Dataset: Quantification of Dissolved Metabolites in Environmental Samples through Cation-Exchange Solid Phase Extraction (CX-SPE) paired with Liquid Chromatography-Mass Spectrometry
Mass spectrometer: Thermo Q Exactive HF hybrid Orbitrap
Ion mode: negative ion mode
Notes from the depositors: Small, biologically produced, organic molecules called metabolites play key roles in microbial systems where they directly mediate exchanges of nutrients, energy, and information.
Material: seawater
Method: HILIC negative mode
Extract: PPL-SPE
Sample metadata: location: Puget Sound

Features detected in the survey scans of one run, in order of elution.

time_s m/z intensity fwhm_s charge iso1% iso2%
551 313.130 7.6e4 34 - - -
551 225.077 7.5e4 42 - - -
551 245.103 6.8e4 38 - - -
551 339.073 6.6e4 34 - - -
551 287.078 6.4e4 41 - - -
551 337.130 6.3e4 26 - - -
551 339.145 6.0e4 43 - - -
551 155.910 5.3e4 21 - - -
551 135.894 5.3e4 43 - - -
551 381.156 4.5e4 47 - - -
552 132.029 4.6e4 9 - - -
553 105.018 6.7e4 10 - - -
553 125.096 6.6e4 6 - - -
554 211.931 1.7e5 65 - - -
554 257.103 1.4e5 28 - - -
554 285.098 1.2e5 44 - - -
554 93.044 1.1e5 9 - - -
554 301.093 9.7e4 34 - - -
554 255.088 9.6e4 44 - - -
554 337.094 9.1e4 33 - - -
554 143.034 8.6e4 28 - - -
554 379.104 8.3e4 26 - - -
554 397.114 7.5e4 30 - - -
554 371.135 6.6e4 33 - - -
554 324.109 4.8e4 20 - - -
554 293.176 8.4e4 33 - - -
554 61.018 7.1e4 16 - - -
554 223.074 6.2e4 14 - - -
555 130.956 2.1e5 61 - - -
555 61.017 1.9e5 8 - - -
555 311.114 1.4e5 44 - - -
555 313.093 1.3e5 57 - - -
555 212.928 1.2e5 45 - - -
555 177.040 8.4e4 18 - - -
555 323.078 7.8e4 46 - - -
555 395.099 5.4e4 45 - - -
555 327.073 5.4e4 57 - - -
555 335.078 4.5e4 20 - - -
555 457.146 4.3e4 7 - - -
556 311.078 9.5e4 53 - - -
556 132.953 8.8e4 35 - - -
556 353.088 8.2e4 45 - - -
556 285.135 4.3e4 30 - - -
557 195.811 2.6e5 6 - - -
557 162.838 1.9e5 8 - - -
557 160.841 1.8e5 20 - - -
558 117.055 9.8e4 16 - - -
558 385.151 5.1e4 37 - - -
558 289.093 4.7e4 22 - - -
558 303.109 4.4e4 18 - - -
558 381.083 4.4e4 53 - - -
559 257.939 3.4e5 65 - - -
559 223.029 2.8e5 47 - - -
559 304.016 2.0e5 59 - - -
559 297.098 1.4e5 35 - - -
559 353.125 1.1e5 42 - - -
559 295.083 8.8e4 42 - - -
559 281.103 8.1e4 43 - - -
559 329.088 7.6e4 31 - - -
559 434.117 7.3e4 42 - - -
559 333.916 7.2e4 37 - - -
559 409.114 6.9e4 35 - - -
559 411.130 6.4e4 31 - - -
559 393.120 6.4e4 30 - - -
559 365.088 5.5e4 34 - - -
559 369.083 5.1e4 54 - - -
559 318.912 4.9e4 15 - - -
559 298.093 4.3e4 6 - - -
560 225.026 3.1e5 47 - - -
560 355.104 1.2e5 45 - - -
560 259.936 1.1e5 64 - - -
560 341.088 9.6e4 44 - - -
560 118.050 5.7e4 26 - - -
561 130.995 3.2e5 48 - - -
562 227.023 1.3e5 37 - - -
563 61.998 4.5e4 25 - - -
564 107.043 3.2e5 8 - - -
564 122.035 2.9e5 15 - - -
564 169.051 4.6e4 6 - - -
564 199.073 4.5e4 22 - - -
565 88.003 2.4e5 21 - - -
565 269.067 7.2e4 74 - - -
566 314.906 2.9e5 47 - - -
566 351.120 1.2e5 13 - - -
567 113.060 7.1e4 14 - - -
568 233.103 5.2e4 18 - - -
568 311.912 1.6e5 46 - - -
570 273.062 4.3e4 46 - - -
571 61.017 7.2e4 16 - - -
571 315.905 5.9e4 32 - - -
572 215.092 2.6e5 21 1 11 -
572 150.886 1.1e5 53 - - -
572 135.029 6.1e4 9 - - -
573 61.001 1.6e5 4 - - -
573 80.024 4.4e4 30 - - -
574 107.043 2.9e5 11 - - -
574 93.008 1.9e5 7 - - -
574 204.089 5.3e4 29 - - -
574 142.040 4.8e4 21 - - -
574 115.029 4.6e4 28 - - -
